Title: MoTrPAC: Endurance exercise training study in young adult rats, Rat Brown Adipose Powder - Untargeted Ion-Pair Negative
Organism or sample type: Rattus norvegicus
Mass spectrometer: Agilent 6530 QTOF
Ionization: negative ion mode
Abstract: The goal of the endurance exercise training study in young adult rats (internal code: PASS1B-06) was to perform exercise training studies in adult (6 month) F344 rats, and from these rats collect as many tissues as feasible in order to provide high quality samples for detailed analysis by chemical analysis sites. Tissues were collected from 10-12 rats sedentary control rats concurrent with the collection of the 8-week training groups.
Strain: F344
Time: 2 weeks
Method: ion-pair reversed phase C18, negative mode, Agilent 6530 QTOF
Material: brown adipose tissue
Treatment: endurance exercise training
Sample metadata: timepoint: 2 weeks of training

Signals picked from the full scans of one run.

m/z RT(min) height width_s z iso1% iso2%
387.026 2.53 3.8e3 18 - - -
554.056 2.53 2.9e3 10 - - -
300.010 2.53 2.5e3 16 - - -
549.952 2.53 2.4e3 10 - - -
625.938 2.53 2.4e3 12 - - -
232.975 2.53 2.4e3 17 - - -
478.978 2.53 2.3e3 17 - - -
158.939 2.54 8.2e3 30 - - -
562.987 2.54 4.9e3 17 - - -
210.922 2.54 3.3e3 15 - - -
550.953 2.54 2.6e3 18 - - -
390.861 2.54 2.6e3 23 - - -
481.988 2.54 2.4e3 14 - - -
374.993 2.56 1.0e4 22 - - -
538.998 2.56 7.1e3 17 1 24 -
296.900 2.56 4.7e3 16 - - -
217.855 2.56 3.8e3 30 - - -
656.955 2.56 3.3e3 16 - - -
494.938 2.56 3.2e3 25 - - -
234.866 2.56 2.4e3 19 - - -
588.018 2.56 2.3e3 10 - - -
173.013 2.56 2.3e3 24 - - -
703.003 2.56 2.2e3 15 - - -
638.973 2.58 7.2e3 15 - - -
545.015 2.58 5.1e3 15 - - -
400.979 2.58 5.0e3 21 - - -
550.889 2.58 3.2e3 25 - - -
650.931 2.58 3.1e3 14 - - -
720.971 2.58 2.9e3 13 - - -
223.020 2.58 2.5e3 17 - - -
464.023 2.58 2.4e3 11 - - -
680.959 2.58 2.4e3 17 1 56 58
474.968 2.59 1.0e4 22 - - -
574.950 2.59 5.5e3 18 - - -
416.979 2.59 5.0e3 17 - - -
492.945 2.59 3.7e3 25 - - -
291.989 2.59 3.6e3 24 - - -
714.958 2.59 3.4e3 13 - - -
518.952 2.59 3.0e3 17 - - -
511.951 2.59 3.0e3 17 - - -
529.924 2.59 2.8e3 18 - - -
614.984 2.59 2.7e3 14 - - -
640.966 2.59 2.7e3 15 1 41 48
556.972 2.61 1.0e4 17 1 28 54
434.951 2.61 5.3e3 28 - - -
476.965 2.61 5.3e3 19 1 30 -
580.985 2.61 4.6e3 18 - - -
576.941 2.61 4.1e3 17 1 40 -
621.001 2.61 4.1e3 14 - - -
318.976 2.61 3.8e3 19 - - -
534.922 2.61 3.3e3 22 - - -
614.922 2.61 3.1e3 15 - - -
472.867 2.61 2.9e3 15 - - -
564.986 2.61 2.9e3 14 - - -
267.936 2.61 2.8e3 19 - - -
429.949 2.61 2.7e3 24 - - -
627.017 2.61 2.7e3 11 - - -
796.960 2.61 2.3e3 14 - - -
662.986 2.61 2.3e3 17 - - -
734.916 2.61 2.2e3 13 - - -
463.012 2.63 1.1e4 18 - - -
398.982 2.63 1.1e4 28 1 16 -
316.979 2.63 8.9e3 29 - - -
456.995 2.63 7.9e3 19 - - -
422.998 2.63 6.7e3 17 - - -
232.870 2.63 5.3e3 24 - - -
482.982 2.63 4.4e3 19 - - -
505.001 2.63 4.4e3 18 - - -
378.904 2.63 3.7e3 11 - - -
598.960 2.63 3.7e3 10 - - -
658.942 2.63 3.2e3 14 - - -
396.876 2.63 3.2e3 19 - - -
552.886 2.63 3.2e3 22 - - -
587.004 2.63 3.0e3 14 - - -
450.923 2.63 2.9e3 36 - - -
692.914 2.63 2.8e3 15 - - -
610.907 2.63 2.4e3 17 - - -
632.888 2.63 2.4e3 19 - - -
714.889 2.63 2.2e3 12 - - -
480.985 2.64 1.1e4 19 - - -
498.983 2.64 5.5e3 21 1 21 24
510.935 2.64 3.8e3 15 - - -
632.955 2.64 3.8e3 15 - - -
592.938 2.64 3.7e3 18 - - -
532.925 2.64 3.4e3 24 - - -
652.925 2.64 2.3e3 13 - - -
732.931 2.64 2.3e3 14 - - -
574.839 2.64 2.2e3 10 - - -
598.956 2.66 4.0e3 11 - - -
394.962 2.66 3.6e3 28 - - -
368.922 2.66 3.3e3 25 - - -
314.873 2.66 2.7e3 21 - - -
236.972 2.68 9.9e3 26 1 16 -
334.976 2.68 3.3e3 16 - - -
374.926 2.68 2.9e3 24 - - -
370.922 2.68 2.9e3 25 - - -
249.980 2.68 2.8e3 22 - - -
435.964 2.68 2.6e3 19 - - -
554.872 2.69 3.0e3 15 - - -
436.948 2.69 2.8e3 20 - - -
514.951 2.71 2.5e3 23 - - -
470.882 2.71 2.2e3 24 - - -
516.955 2.73 5.9e3 18 - - -
421.001 2.73 2.2e3 10 - - -
616.929 2.73 2.2e3 13 - - -
352.947 2.78 2.9e3 24 - - -
369.053 2.98 2.4e3 14 - - -
129.061 2.99 8.4e3 10 - - -
305.023 3.01 5.5e3 13 1 17 46
287.050 3.03 3.6e3 12 - - -
327.005 3.03 3.3e3 12 - - -
409.007 3.03 2.8e3 11 - - -
387.117 3.09 8.3e3 7 - - -
276.941 3.11 3.4e3 18 - - -
358.948 3.13 3.0e3 16 - - -
212.917 3.18 2.7e3 13 - - -
616.931 3.18 2.2e3 8 - - -
518.948 3.19 2.4e3 14 - - -
396.876 3.21 2.6e3 38 - - -
412.936 3.21 2.4e3 14 - - -
494.936 3.24 2.9e3 42 - - -
410.938 3.26 3.7e3 39 - - -
1155.977 3.28 9.7e3 3 - - -
1035.936 3.28 9.2e3 3 - - -
1062.019 3.28 8.1e3 6 - - -
955.971 3.28 7.1e3 3 - - -
1157.975 3.28 3.4e3 4 - - -
616.927 3.28 2.8e3 32 - - -
516.954 3.33 5.1e3 38 - - -
576.932 3.33 2.7e3 6 - - -
334.977 3.34 3.5e3 35 - - -
518.953 3.34 3.0e3 21 - - -
492.945 3.34 2.6e3 37 - - -
522.970 3.36 2.3e3 19 - - -
118.927 3.41 2.8e3 31 - - -
318.976 3.48 2.9e3 27 - - -
492.950 3.48 2.7e3 14 - - -
352.948 3.48 2.5e3 23 - - -
347.946 3.49 3.0e3 37 - - -
529.923 3.51 3.5e3 34 - - -
511.951 3.51 3.0e3 33 - - -
598.956 3.54 3.0e3 35 - - -
412.933 3.54 2.6e3 38 - - -
340.995 3.56 4.9e3 37 - - -
176.989 3.56 2.3e3 33 - - -
267.935 3.58 4.1e3 27 - - -
540.972 3.58 2.5e3 31 - - -
435.965 3.58 2.5e3 30 - - -
249.979 3.59 4.2e3 38 - - -
440.967 3.59 3.2e3 41 - - -
443.035 3.59 2.7e3 9 - - -
189.958 3.59 2.4e3 33 - - -
447.921 3.61 3.6e3 21 1 34 45
429.949 3.61 3.4e3 31 - - -
425.064 3.61 3.2e3 8 - - -
558.961 3.61 2.4e3 13 - - -
267.073 3.63 9.9e3 9 1 10 -
291.989 3.63 7.4e3 26 - - -
349.077 3.63 3.0e3 9 - - -
482.982 3.63 2.4e3 11 - - -
385.010 3.64 2.2e3 6 - - -
365.919 3.66 4.0e3 27 - - -
326.017 3.68 2.9e3 3 - - -
414.127 3.69 2.8e3 12 1 29 -
261.987 3.69 2.6e3 4 - - -
353.028 3.71 6.2e3 10 - - -
718.020 3.71 2.3e3 8 - - -
351.017 3.72 3.9e3 9 - - -
201.981 3.72 3.7e3 7 - - -
102.056 3.72 3.2e3 10 - - -
215.961 3.74 7.7e3 5 - - -
132.924 3.74 6.5e3 6 - - -
115.921 3.74 5.2e3 6 - - -
227.961 3.74 3.3e3 7 - - -
320.098 3.74 2.3e3 9 - - -
100.933 3.76 2.5e3 16 - - -
678.064 3.76 2.5e3 7 1 35 -
478.100 3.76 2.3e3 7 - - -
349.019 3.77 1.1e4 9 1 19 -
515.046 3.77 5.2e3 9 - - -
516.048 3.77 3.6e3 9 - - -
500.081 3.77 2.8e3 10 1 20 -
337.063 3.79 6.0e3 10 - - -
371.001 3.79 4.1e3 9 - - -
522.063 3.79 3.5e3 10 - - -
540.036 3.79 3.2e3 10 - - -
534.019 3.79 2.4e3 9 - - -
258.980 3.79 2.3e3 13 - - -
537.027 3.79 2.3e3 10 - - -
168.028 3.81 4.5e3 12 - - -
244.014 3.82 3.6e3 6 - - -
267.074 3.84 8.7e3 7 - - -
436.108 3.84 2.8e3 4 - - -
216.854 3.86 6.2e3 21 - - -
326.017 3.86 2.6e3 7 - - -
134.895 3.87 3.2e3 12 - - -
1037.931 3.92 4.9e3 63 - - -
492.944 3.92 3.5e3 25 - - -
232.870 3.94 5.1e3 25 - - -
340.994 3.94 4.1e3 26 - - -
